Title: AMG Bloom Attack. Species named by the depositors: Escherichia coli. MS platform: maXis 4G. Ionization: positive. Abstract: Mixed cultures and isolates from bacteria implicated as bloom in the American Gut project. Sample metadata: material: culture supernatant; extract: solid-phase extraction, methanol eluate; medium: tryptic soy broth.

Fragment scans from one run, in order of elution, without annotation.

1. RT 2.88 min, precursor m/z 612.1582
strong (>30%): 287.0585 174.0104 344.0725 245.0355 199.0808 259.0726
medium (5-30%): 583.1381 171.0946 227.0301 288.0619 298.1178 120.0424 230.0417 197.0657 199.0457 345.0744 342.0732 86.0685 169.0798 217.0636 455.1179 584.1361

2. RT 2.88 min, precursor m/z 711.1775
strong (>30%): 344.0722
medium (5-30%): 199.0446 496.1549 298.0802 227.0304 397.1178 583.1364 345.0750 86.0686 342.0725 217.0651 197.0647 171.0597 169.0805 229.0449 245.0490 120.0427 101.0387 455.1217 84.0181 497.1599 195.0507

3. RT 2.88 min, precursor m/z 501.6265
strong (>30%): 229.0818 383.1065 136.0325 86.0691 185.1051 213.0910
medium (5-30%): 217.0647 245.0499 399.0745 120.0437 155.0327 286.0848 127.0459 261.0399 384.1090 183.0907 116.0347 137.0356 400.0722 186.1088 230.0823 246.0543

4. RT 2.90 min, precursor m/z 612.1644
strong (>30%): 174.0134 287.0610 199.0835 344.0755
medium (5-30%): 259.0744 245.0416 120.0426 342.0759 171.0956 230.0453 583.1438 217.0653 169.0797 86.0696 298.1200 227.0340 183.0923 455.1238 229.0849 195.0524 175.0156 288.0641

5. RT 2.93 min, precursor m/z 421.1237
strong (>30%): 207.0533 215.0777 151.0794
medium (5-30%): 179.0668 208.0560 152.0829 216.0800
weak (<5%): 136.0573 109.0443

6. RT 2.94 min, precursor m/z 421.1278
strong (>30%): 207.0553 151.0809 215.0796
medium (5-30%): 179.0686 208.0590 152.0837 216.0821
weak (<5%): 124.0789 136.0623 95.0343 169.0908 167.0706 180.0719

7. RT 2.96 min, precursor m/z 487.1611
strong (>30%): 215.0820 188.0922 487.1627 273.0861 374.1080 132.0448
medium (5-30%): 245.1014 229.0724 120.0486 375.1116 216.0832 189.0969 130.0318 274.0894 105.0409 272.0880 116.0390 129.0360 146.0582
weak (<5%): 86.0732 117.0255 257.0629

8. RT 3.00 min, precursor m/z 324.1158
strong (>30%): 324.1156
medium (5-30%): 179.0756 207.0640 151.0857 137.0380
weak (<5%): 150.0447 178.0327 167.0782 151.0509 180.0797 208.0654 152.0591 121.0477 181.0914 138.0435 123.0605 278.1216 86.0775 295.0785 120.0522 166.0675 149.0378

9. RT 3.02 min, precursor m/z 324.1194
strong (>30%): 324.1206 179.0774
medium (5-30%): 178.0446 151.0884 207.0668 120.0541 137.0419 132.0507 150.0430
weak (<5%): 180.0857 151.0570 86.0764 167.0810 229.1077 138.0529 124.0837 164.0530 136.0716 181.0894 284.0490 293.0490 105.0458

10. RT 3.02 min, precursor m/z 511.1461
strong (>30%): 255.0580 227.0689 283.0472
medium (5-30%): 130.0371 229.1059 256.0617 284.0490 228.0738 380.0796 245.0602
weak (<5%): 230.1078 131.0404

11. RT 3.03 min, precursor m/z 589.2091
strong (>30%): 326.1371 236.0886 151.0179 184.0363
medium (5-30%): 264.0765 229.1064 219.0667 327.1421 163.0175 86.0769 319.0769 265.0805 237.0932 245.0596 152.0047 347.0635
weak (<5%): 133.0076 215.0921 177.0649 237.0710 201.0814 195.0707

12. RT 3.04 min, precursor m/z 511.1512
strong (>30%): 255.0607 227.0707 283.0488 130.0388
medium (5-30%): 229.1082 228.0770 256.0661 245.0642 284.0522 120.0545 380.0843 158.0264
weak (<5%): 230.1081 171.1136 126.0294 209.0616 217.0906 131.0412 381.0972 223.1471 509.1806 218.0900

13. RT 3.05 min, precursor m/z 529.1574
strong (>30%): 255.0613 227.0724 283.0481 229.1082 130.0385
medium (5-30%): 380.0841 256.0650 228.0750 158.0270 127.0601 284.0551 381.0879 155.0491 120.0547 230.1073
weak (<5%): 183.1150 302.0870 257.0689 116.0454 131.0403 526.1552 502.1985

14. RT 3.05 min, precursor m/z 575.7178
strong (>30%): 344.1158 197.1243 227.0569 229.1087
medium (5-30%): 225.1171 199.0674 120.0574 345.1158 116.0477 342.1175 118.0623 217.0902 86.0792 98.0768 154.0570 245.0701 455.1758 215.1002 555.2220 230.0621 195.0775 209.0535

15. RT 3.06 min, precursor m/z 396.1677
strong (>30%): 212.0760 353.1297 229.1114 195.0562 185.0719 154.0578
medium (5-30%): 223.1009 86.0807 325.1396 223.0417 194.0751 168.0468 116.0471 84.0650 197.0675 279.0803 152.0415 213.0800 230.1111 183.0569 181.1018 336.1044

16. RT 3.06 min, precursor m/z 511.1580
strong (>30%): 255.0640 227.0729 283.0529 130.0379
medium (5-30%): 229.1110 256.0668 245.0685 228.0767 416.1020 284.0558 120.0569 86.0778 319.0602 84.0275 116.0467 380.0939 511.1537 110.0468 171.1146 195.0734 102.0328 153.0738

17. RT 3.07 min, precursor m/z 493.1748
strong (>30%): 194.0817 279.0832 223.1034 376.1175
medium (5-30%): 348.1282 269.1001 493.1740 447.1796 215.0993 280.0875 195.0833 251.0931 224.1056 229.1114 349.1301 138.0293
weak (<5%): 154.0935 448.1786 377.1226 140.0446 124.0535 152.0420

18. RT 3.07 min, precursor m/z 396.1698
strong (>30%): 154.0594 229.1123 212.0791 223.1035 353.1313 126.0655 116.0493 84.0654 236.1027 325.1423 394.1540
medium (5-30%): 86.0821 213.0857 230.1166 185.0762 167.0880 326.1467 118.0646 201.0675 354.1443 173.0735 195.0565

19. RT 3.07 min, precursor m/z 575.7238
strong (>30%): 344.1203 120.0591 98.0786 229.1137 225.1187 197.1324 245.0816 215.0984
medium (5-30%): 455.1798 247.1001 116.0505 126.0690 183.1142 110.0521 86.0788 195.0741 102.0363 474.6569 340.6554 230.0627 227.0645 261.1156

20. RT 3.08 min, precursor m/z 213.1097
strong (>30%): 213.1096
weak (<5%): 98.0426 185.1397 84.9440 103.0373 210.0478 86.0851 185.0340 176.0295 97.9740 119.0490 186.0930 211.1042 141.0816 197.0710 205.0363 125.9911 129.9725 154.0432 188.8468 131.9827 189.0040

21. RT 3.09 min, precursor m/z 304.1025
strong (>30%): 230.0433 286.0950 304.1018 234.1079
medium (5-30%): 188.1115 171.0363 231.0460 258.1105 115.0351 235.0986 174.0583 86.0708 119.0525 276.1151 132.0565 146.0691 117.0522 143.0468 166.0343 116.0304 145.0431 302.0645

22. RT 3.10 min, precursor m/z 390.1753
strong (>30%): 277.1104 188.1132 390.1753 132.0590 273.1158
medium (5-30%): 120.0612 245.1246 278.1139 189.1174 231.1112 130.0433 105.0531 274.1173 117.0391
weak (<5%): 133.0624 131.0497 119.0543 118.0449 86.0823 128.0419 159.0770 121.0619

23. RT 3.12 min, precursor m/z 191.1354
strong (>30%): 115.0942
medium (5-30%): 116.0994 77.0477 117.0732 151.0060 101.0809
weak (<5%): 99.0670

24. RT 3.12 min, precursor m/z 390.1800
strong (>30%): 188.1143 277.1138 390.1817 132.0606 273.1190
medium (5-30%): 120.0618 245.1245 278.1165 189.1157 105.0551 117.0399 231.1126 130.0441 159.0804 274.1264 144.0567
weak (<5%): 86.0837 91.0392 158.0697 131.0555 129.0504 115.0373

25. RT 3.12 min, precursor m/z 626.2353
strong (>30%): 273.0934 326.1591 178.0340 398.1207 206.0252 211.1114 301.0839 183.1216
medium (5-30%): 511.1859 116.0525 274.0954 327.1645 399.1255 160.0253 229.1195 188.0178 179.0354 207.0276 302.0873 212.1157 184.1249
weak (<5%): 483.2025

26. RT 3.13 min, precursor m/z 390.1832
strong (>30%): 188.1166 277.1168 390.1853 132.0620 273.1215
medium (5-30%): 120.0627 245.1280 189.1169 233.0943 117.0414 231.1187 98.0820 278.1243 143.0685 274.1181 130.0466 188.0455 159.0732 232.1004 198.0835 115.0368 146.0744

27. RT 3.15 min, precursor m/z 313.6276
strong (>30%): 273.0998 116.0551 178.0385 301.0901 206.0283
medium (5-30%): 86.0854 274.1035 188.0205 302.0957 160.0282 183.1247 179.0409
weak (<5%): 207.0312 132.0383 211.1159 205.0498 186.0757 255.0908 117.0543 122.0794 275.1104

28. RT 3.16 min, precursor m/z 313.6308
strong (>30%): 273.1018 116.0564 301.0953 178.0385 206.0314
medium (5-30%): 86.0850 274.1043 302.0997 120.0657 183.1285 207.0341 188.0194 205.0478 117.0590 160.0311 179.0404
weak (<5%): 132.0389 166.0658 231.0578 302.0536 122.0811 217.0434

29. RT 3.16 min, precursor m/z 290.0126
strong (>30%): 290.0131 244.0134 215.9858
medium (5-30%): 210.0340 160.0207 116.0553 245.0164 198.9964 246.0119 216.9940 110.0556 228.9932
weak (<5%): 132.9959 188.9760 226.9896 251.1181 86.0860 190.9919 183.0486 227.9919 218.0006 187.9929

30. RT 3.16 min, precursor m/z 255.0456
strong (>30%): 255.0457 227.0533 181.0548
medium (5-30%): 209.0472 228.0576 154.0452 182.0551 237.0375
weak (<5%): 238.0378 210.0490 179.0377 155.0401 140.0319 153.0395 195.0844
